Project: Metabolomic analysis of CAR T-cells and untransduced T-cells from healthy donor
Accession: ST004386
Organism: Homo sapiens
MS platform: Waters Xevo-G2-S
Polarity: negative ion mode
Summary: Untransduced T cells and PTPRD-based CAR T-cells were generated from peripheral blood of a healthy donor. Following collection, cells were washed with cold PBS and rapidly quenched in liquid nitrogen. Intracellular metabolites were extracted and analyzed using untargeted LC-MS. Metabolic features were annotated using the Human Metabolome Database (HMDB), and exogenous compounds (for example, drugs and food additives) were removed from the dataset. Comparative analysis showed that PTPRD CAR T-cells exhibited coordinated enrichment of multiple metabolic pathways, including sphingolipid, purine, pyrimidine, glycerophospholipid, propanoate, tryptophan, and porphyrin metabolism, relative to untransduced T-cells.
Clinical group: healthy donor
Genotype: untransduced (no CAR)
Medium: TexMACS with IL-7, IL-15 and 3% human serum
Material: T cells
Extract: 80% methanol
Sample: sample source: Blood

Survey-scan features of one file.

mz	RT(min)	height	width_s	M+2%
304.924	0.64	5.0e5	5	5
418.907	0.64	3.1e5	4	20
434.885	0.64	1.8e5	4	-
402.929	0.64	1.8e5	4	36
532.891	0.64	7.9e4	4	-
276.944	0.64	6.2e4	4	-
322.951	0.64	4.1e4	4	-
620.829	0.64	3.7e4	4	-
288.945	0.65	5.9e5	5	18
272.967	0.65	1.7e5	5	35
146.966	0.65	1.6e5	7	-
130.972	0.65	1.0e5	7	-
616.859	0.65	4.1e4	4	-
174.962	0.67	6.3e5	8	2
440.902	0.67	9.9e4	4	-
508.891	0.67	9.1e4	3	-
424.924	0.67	7.4e4	3	-
372.913	0.67	5.4e4	3	-
356.934	0.67	4.8e4	3	-
114.993	0.67	4.6e4	7	-
158.984	0.69	2.5e5	7	20
378.930	0.69	2.4e5	7	-
226.973	0.69	2.4e5	6	16
242.951	0.69	2.1e5	6	-
446.919	0.69	1.8e5	5	-
294.962	0.69	1.5e5	5	18
310.940	0.69	1.4e5	5	-
582.897	0.71	3.2e5	5	5
650.886	0.71	3.0e5	4	-
718.875	0.71	2.8e5	4	-
514.908	0.71	2.6e5	5	-
786.864	0.71	2.3e5	4	-
362.951	0.71	2.1e5	5	18
854.853	0.71	1.8e5	4	-
566.919	0.71	1.3e5	5	-
634.909	0.71	1.3e5	5	-
990.832	0.71	1.1e5	4	-
430.941	0.71	8.2e4	5	-
498.930	0.71	8.1e4	5	-
724.893	0.72	1.1e6	5	5
792.883	0.72	9.8e5	4	-
860.872	0.72	7.6e5	4	-
928.861	0.72	6.2e5	4	-
996.851	0.72	4.7e5	4	-
1064.840	0.72	3.5e5	4	-
1132.829	0.72	2.8e5	4	-
1268.805	0.72	1.5e5	4	-
891.861	0.72	8.3e4	4	-
993.845	0.72	7.9e4	4	-
959.848	0.72	7.9e4	4	-
857.867	0.72	7.7e4	4	-
1027.838	0.72	7.3e4	4	-
1103.811	0.72	7.2e4	4	-
861.378	0.72	7.1e4	4	-
1061.833	0.72	6.8e4	4	-
823.872	0.72	6.8e4	4	-
1129.822	0.72	5.6e4	4	-
1197.809	0.72	4.6e4	4	-
789.877	0.72	4.4e4	4	-
793.387	0.72	4.2e4	4	-
960.352	0.72	3.7e4	4	-
588.916	0.74	1.8e6	5	5
248.968	0.74	1.5e6	5	-
520.926	0.74	1.4e6	5	4
656.904	0.74	1.3e6	5	5
452.937	0.74	1.2e6	5	3
316.958	0.74	1.2e6	5	-
384.947	0.74	9.2e5	5	3
604.889	0.74	5.7e5	5	13
740.867	0.74	5.6e5	5	13
672.878	0.74	5.5e5	5	13
808.857	0.74	5.1e5	4	14
876.846	0.74	4.7e5	4	11
180.979	0.74	4.4e5	5	-
944.835	0.74	4.1e5	4	-
536.900	0.74	3.8e5	5	12
1012.823	0.74	3.6e5	4	-
1080.813	0.74	3.1e5	4	-
112.990	0.74	2.9e5	6	-
902.856	0.74	2.6e5	4	-
936.853	0.74	2.4e5	4	-
1216.790	0.74	2.4e5	3	-
894.868	0.74	2.3e5	4	-
1004.842	0.74	2.3e5	3	-
1038.834	0.74	2.3e5	4	-
868.862	0.74	2.3e5	4	-
962.858	0.74	2.1e5	4	-
1200.818	0.74	2.1e5	4	-
826.879	0.74	2.1e5	4	-
468.910	0.74	2.1e5	5	-
834.869	0.74	2.0e5	4	-
1106.824	0.74	2.0e5	4	-
1072.829	0.74	2.0e5	4	-
1284.783	0.74	2.0e5	3	-
1030.846	0.74	1.8e5	4	-
1140.818	0.74	1.8e5	4	-
1098.834	0.74	1.5e5	4	-
1046.820	0.74	1.5e5	3	-
1242.801	0.74	1.5e5	4	-
1166.824	0.74	1.4e5	4	-
800.872	0.74	1.4e5	4	-
1114.809	0.74	1.4e5	3	-
824.834	0.74	1.3e5	4	-
1250.788	0.74	1.3e5	3	-
756.842	0.74	1.3e5	4	-
688.852	0.74	1.1e5	3	-
758.888	0.74	1.1e5	4	-
971.348	0.74	9.5e4	4	-
903.358	0.74	8.7e4	4	-
937.352	0.74	8.5e4	4	-
620.864	0.74	8.3e4	3	-
766.879	0.74	8.3e4	4	-
400.921	0.74	8.0e4	5	-
895.371	0.74	7.8e4	4	-
869.364	0.74	7.7e4	4	-
963.360	0.74	7.4e4	4	-
1209.307	0.74	7.3e4	4	-
997.355	0.74	6.9e4	4	-
835.369	0.74	6.4e4	4	-
1065.344	0.74	6.3e4	4	-
827.383	0.74	5.7e4	4	-
332.931	0.74	5.7e4	4	-
1183.807	0.74	5.5e4	3	-
911.845	0.74	3.9e4	3	-
234.876	0.79	2.3e5	6	-
236.873	0.79	1.5e5	6	-
268.809	0.81	5.6e5	3	-
270.806	0.81	3.7e5	3	-
266.812	0.81	3.6e5	3	-
210.848	0.81	1.9e5	3	-
502.649	0.81	1.7e5	3	-
208.851	0.81	1.5e5	3	-
468.712	0.81	1.4e5	3	-
215.039	0.81	1.2e5	4	-
272.803	0.81	1.1e5	3	-
484.688	0.81	8.3e4	3	-
486.686	0.81	7.0e4	3	-
544.644	0.81	6.2e4	3	-
472.705	0.81	5.3e4	3	-
426.728	0.81	4.8e4	4	-
428.726	0.81	3.7e4	4	-
237.098	0.83	1.1e6	4	6
295.058	0.83	7.2e5	4	40
168.033	0.83	3.9e5	3	-
225.993	0.83	3.7e5	3	-
352.794	0.83	1.9e5	4	-
216.105	0.83	1.9e5	3	-
124.012	0.83	1.8e5	5	-
292.835	0.83	1.5e5	5	-
350.796	0.83	1.4e5	4	-
227.990	0.83	1.3e5	3	-
204.010	0.83	1.1e5	3	-
354.791	0.83	1.1e5	4	-
410.754	0.83	9.9e4	4	-
415.021	0.83	7.8e4	4	-
353.019	0.83	7.2e4	4	-
145.066	0.83	7.2e4	4	-
181.972	0.83	6.8e4	3	-
412.751	0.83	6.7e4	4	-
285.951	0.83	6.5e4	3	-
368.768	0.83	6.3e4	4	-
366.771	0.83	4.7e4	4	-
206.008	0.83	4.2e4	3	-
146.051	0.84	5.8e5	4	-
128.040	0.84	2.6e5	4	-
266.012	0.84	1.6e5	3	-
357.060	0.84	1.0e5	5	-
345.955	0.84	7.0e4	3	-
195.056	0.84	6.7e4	4	-
243.971	0.84	4.9e4	3	-
198.924	0.86	3.6e5	5	-
216.935	0.86	2.2e5	5	-
154.933	0.86	2.1e5	5	-
336.897	0.86	1.7e5	4	-
456.860	0.86	1.7e5	4	-
322.054	0.86	1.5e5	4	-
318.885	0.86	1.5e5	4	-
394.857	0.86	1.1e5	4	-
416.840	0.86	1.1e5	5	-
478.842	0.86	9.6e4	4	-
278.866	0.86	8.6e4	8	-
576.822	0.86	8.5e4	4	-
156.930	0.86	8.0e4	6	-
354.837	0.86	8.0e4	4	-
558.081	0.86	7.8e4	5	-
256.884	0.86	7.6e4	5	-
474.799	0.86	7.4e4	3	-
176.941	0.86	7.3e4	4	-
136.923	0.86	7.3e4	6	-
536.801	0.86	6.7e4	4	-
414.796	0.86	6.6e4	5	-
598.804	0.86	6.5e4	3	-
412.799	0.86	6.4e4	5	-
356.835	0.86	6.0e4	4	-
476.797	0.86	5.8e4	4	-
696.783	0.86	4.9e4	3	-
300.872	0.86	4.8e4	4	-
274.895	0.86	4.8e4	5	-
505.977	0.86	4.6e4	4	-
340.868	0.86	4.5e4	4	-
334.854	0.86	4.3e4	5	-
135.035	0.86	4.1e4	4	-
392.809	0.86	4.1e4	4	-
718.766	0.86	4.0e4	3	-
532.760	0.86	4.0e4	3	-
396.855	0.86	4.0e4	3	-
332.855	0.86	4.0e4	5	-
472.756	0.86	3.9e4	4	-
460.821	0.86	3.9e4	6	-
336.828	0.86	3.9e4	4	-
534.757	0.86	3.8e4	3	-
398.829	0.86	3.8e4	4	-
594.762	0.86	3.7e4	3	-
358.879	0.86	3.7e4	4	-
567.982	0.88	6.8e4	7	-
158.051	0.88	4.7e4	4	-
134.900	0.88	4.6e4	11	-
472.833	0.88	4.2e4	4	-
434.877	0.88	3.8e4	4	-
540.069	0.89	1.5e5	3	-
545.995	0.89	8.1e4	7	-
720.081	0.89	7.9e4	3	-
760.100	0.89	7.9e4	3	-
782.083	0.89	6.6e4	3	-
698.100	0.89	5.4e4	3	-
576.047	0.89	4.0e4	3	-
346.067	0.91	5.2e6	4	-
323.039	0.91	1.3e6	3	-
347.062	0.91	1.1e6	3	-
404.027	0.91	8.0e5	4	-
466.029	0.91	7.6e5	4	-
306.086	0.91	7.5e5	3	-
611.163	0.91	4.4e5	4	-
362.062	0.91	4.0e5	3	-
523.989	0.91	3.2e5	4	-
406.024	0.91	2.9e5	4	-
328.068	0.91	2.7e5	4	7
444.045	0.91	2.7e5	4	-
585.990	0.91	2.6e5	4	-
461.987	0.91	2.3e5	4	-
633.146	0.91	2.1e5	3	-
467.023	0.91	1.8e5	3	-
443.001	0.91	1.7e5	3	-
380.999	0.91	1.3e5	3	-
369.032	0.91	1.2e5	3	-
502.075	0.91	9.4e4	3	-
384.044	0.91	8.6e4	3	-
655.130	0.91	8.1e4	3	-
272.097	0.91	7.3e4	3	-
442.021	0.91	6.7e4	7	-
464.986	0.91	6.7e4	3	-
132.035	0.91	6.3e4	4	-
521.949	0.91	5.8e4	4	-
562.963	0.91	5.5e4	3	-
519.948	0.91	5.1e4	3	-
382.996	0.91	4.8e4	3	-
386.029	0.91	4.5e4	4	-
488.995	0.91	4.4e4	3	-
345.020	0.91	4.4e4	3	-
641.908	0.91	4.1e4	7	-
677.115	0.91	4.0e4	3	-
133.019	0.93	1.8e5	4	-
212.961	0.95	3.7e4	11	-
174.845	0.98	3.6e4	7	-
199.811	1.00	2.5e5	13	-
160.847	1.00	1.5e5	15	-
162.844	1.00	1.4e5	12	-
201.808	1.00	5.8e4	13	-
164.841	1.00	4.9e4	7	-
197.814	1.01	5.1e5	14	-
195.817	1.01	4.0e5	14	-
463.990	1.01	6.4e4	7	-
346.066	1.04	1.5e6	6	-
502.074	1.04	7.5e4	5	-
693.136	1.04	6.9e4	5	-
540.068	1.04	5.8e4	6	-
715.119	1.04	5.7e4	5	-
773.095	1.04	4.9e4	6	-
483.984	1.04	4.6e4	6	-
444.042	1.04	4.5e4	6	-
580.062	1.04	4.4e4	7	-
558.080	1.06	2.2e5	7	12
448.019	1.06	1.4e5	15	-
505.980	1.06	4.6e4	14	-
514.924	1.06	4.0e4	8	-
426.035	1.08	5.9e5	10	-
174.046	1.08	4.2e4	6	-
323.038	1.11	6.0e5	7	-
402.999	1.11	6.8e4	8	-
442.999	1.11	6.6e4	7	-
640.049	1.11	5.8e4	6	12
380.998	1.11	4.2e4	9	-
191.026	1.13	8.6e5	6	2
405.040	1.13	2.0e5	5	-
111.014	1.13	1.1e5	7	-
537.054	1.13	9.2e4	5	-
332.967	1.13	8.6e4	6	-
449.009	1.13	8.6e4	5	-
270.968	1.13	7.9e4	7	35
310.981	1.13	5.0e4	7	-
559.037	1.13	4.3e4	4	-
173.014	1.13	3.8e4	7	-
208.986	1.18	4.9e4	9	-
146.987	1.18	4.8e4	8	-
252.987	1.18	4.1e4	8	-
384.044	1.20	8.1e4	5	-
362.062	1.21	3.8e5	5	-
442.027	1.21	8.3e4	15	-
219.852	1.21	5.1e4	12	-
221.846	1.21	3.6e4	24	22
306.086	1.23	1.2e6	4	7
328.068	1.23	4.9e5	5	7
272.097	1.23	1.2e5	4	-
386.028	1.23	7.0e4	5	-
657.139	1.23	5.0e4	4	-
404.057	1.23	3.9e4	4	-
201.044	1.25	2.5e5	10	-
174.046	1.25	1.2e5	3	-
167.026	1.25	8.1e4	4	-
263.017	1.25	4.7e4	9	-
203.020	1.25	3.7e4	9	-
231.974	1.25	3.7e4	4	-
347.051	1.27	1.0e6	4	-
611.164	1.27	9.8e5	4	16
187.048	1.27	8.0e5	4	-
633.146	1.27	3.3e5	4	-
186.051	1.27	2.1e5	4	-
369.033	1.27	1.7e5	5	-
307.044	1.27	1.1e5	4	-
240.056	1.27	8.0e4	11	-
217.090	1.27	7.8e4	3	-
709.135	1.27	7.1e4	5	-
731.119	1.27	5.7e4	3	-
677.113	1.27	5.1e4	4	-
753.102	1.27	4.1e4	3	-
325.024	1.28	5.6e4	5	-
561.066	1.28	5.5e4	4	-
539.082	1.28	4.5e4	4	-
129.025	1.28	4.3e4	5	-
191.026	1.30	1.6e6	5	2
405.040	1.30	5.6e5	4	-
427.024	1.30	2.5e5	4	-
111.014	1.30	2.2e5	4	-
449.006	1.30	1.0e5	4	-
310.979	1.30	9.6e4	5	-
332.963	1.30	9.0e4	5	-
173.015	1.30	7.6e4	5	-
619.054	1.30	7.1e4	4	-
435.970	1.30	7.0e4	4	-
820.106	1.30	6.6e4	5	-
421.008	1.30	6.3e4	4	-
457.954	1.30	5.2e4	4	-
641.038	1.30	4.6e4	4	-
234.991	1.30	4.3e4	5	-
604.088	1.33	4.6e4	12	-
364.036	1.33	4.0e4	7	-
565.065	1.35	6.4e5	13	6
197.814	1.35	7.0e4	5	-
195.817	1.35	5.6e4	5	-
342.054	1.35	4.8e4	9	-
160.847	1.35	3.7e4	6	-
606.093	1.37	1.0e6	12	7
128.040	1.37	4.6e5	5	-
628.075	1.37	2.6e5	10	6
279.068	1.37	2.1e5	3	-
587.047	1.37	1.6e5	10	-
247.995	1.37	1.2e5	5	-
185.999	1.37	7.2e4	6	34
219.852	1.37	6.6e4	10	68
288.885	1.37	6.4e4	5	92
748.031	1.37	3.7e4	9	-
331.101	1.39	5.5e4	4	-
180.072	1.40	2.4e5	6	-
248.061	1.40	6.2e4	5	-
238.032	1.40	6.2e4	5	-
300.026	1.40	5.0e4	5	-
243.070	1.40	4.9e4	5	-
418.019	1.40	3.8e4	7	-
383.134	1.40	3.7e4	4	-
442.030	1.44	1.1e5	25	4
403.007	1.45	1.4e5	27	-
501.928	1.45	3.8e4	17	-
130.092	1.51	8.5e4	5	-
302.061	1.51	5.5e4	8	-
198.081	1.51	4.7e4	6	-
250.027	1.51	3.7e4	6	-
257.035	1.57	4.4e4	4	-
200.979	1.57	4.0e4	4	-
587.027	1.61	4.0e4	4	-
130.092	1.63	1.2e5	5	-
260.053	1.63	1.1e5	6	-
321.059	1.63	7.9e4	6	-
198.080	1.63	5.8e4	5	-
690.016	1.63	5.2e4	5	6
345.144	1.63	4.0e4	4	-
250.024	1.63	3.8e4	4	29
267.082	1.66	2.1e5	5	2
218.073	1.66	8.7e4	6	-
486.236	1.73	9.5e4	5	-
462.081	1.97	7.2e5	9	4
